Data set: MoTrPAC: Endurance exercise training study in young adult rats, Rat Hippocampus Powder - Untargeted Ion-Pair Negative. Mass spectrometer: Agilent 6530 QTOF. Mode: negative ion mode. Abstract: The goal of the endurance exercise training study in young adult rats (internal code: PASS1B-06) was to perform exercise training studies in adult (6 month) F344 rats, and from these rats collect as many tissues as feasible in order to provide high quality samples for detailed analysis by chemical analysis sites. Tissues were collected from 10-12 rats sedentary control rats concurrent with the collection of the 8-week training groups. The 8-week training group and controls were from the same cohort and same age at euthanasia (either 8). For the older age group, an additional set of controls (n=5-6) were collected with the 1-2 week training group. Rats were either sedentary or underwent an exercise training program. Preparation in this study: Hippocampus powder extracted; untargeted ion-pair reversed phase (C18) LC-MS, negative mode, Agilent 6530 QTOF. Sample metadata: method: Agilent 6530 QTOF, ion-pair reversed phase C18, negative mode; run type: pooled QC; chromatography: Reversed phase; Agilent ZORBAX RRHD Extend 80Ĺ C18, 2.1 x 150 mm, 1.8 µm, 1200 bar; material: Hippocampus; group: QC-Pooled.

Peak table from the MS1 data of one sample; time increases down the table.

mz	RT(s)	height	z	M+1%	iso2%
134.895	457	1.2e3	-	-	-
497.002	458	1.4e3	-	-	-
522.968	458	1.2e3	-	-	-
1051.948	459	2.4e3	-	-	-
982.015	459	2.0e3	-	-	-
217.004	459	1.6e3	-	-	-
490.990	459	1.4e3	-	-	-
374.993	459	1.3e3	-	-	-
498.986	459	1.1e3	-	-	-
221.030	459	1.0e3	-	-	-
422.999	460	2.0e3	-	-	-
59.015	460	1.6e3	-	-	-
587.002	460	1.3e3	-	-	-
555.032	461	2.7e3	-	-	-
132.924	461	2.4e3	-	-	-
463.013	461	1.7e3	-	-	-
533.048	461	1.2e3	-	-	-
522.230	461	1.2e3	-	-	-
296.185	461	1.1e3	-	-	-
688.992	461	1.1e3	-	-	-
119.947	461	1.0e3	-	-	-
610.092	461	1.0e3	-	-	-
580.984	461	9.9e2	-	-	-
372.171	461	9.7e2	-	-	-
673.018	462	3.2e3	1	32	36
511.227	462	2.6e3	-	-	-
577.015	462	2.6e3	-	-	-
571.021	462	1.6e3	-	-	-
565.010	462	1.5e3	-	-	-
483.006	462	1.3e3	-	-	-
667.001	462	1.3e3	-	-	-
622.986	462	1.2e3	-	-	-
632.070	462	1.2e3	-	-	-
587.032	463	1.9e3	-	-	-
407.019	463	1.8e3	-	-	-
933.045	463	1.6e3	-	-	-
955.035	463	1.6e3	-	-	-
462.154	463	1.5e3	-	-	-
911.063	463	1.5e3	-	-	-
423.026	463	1.5e3	-	-	-
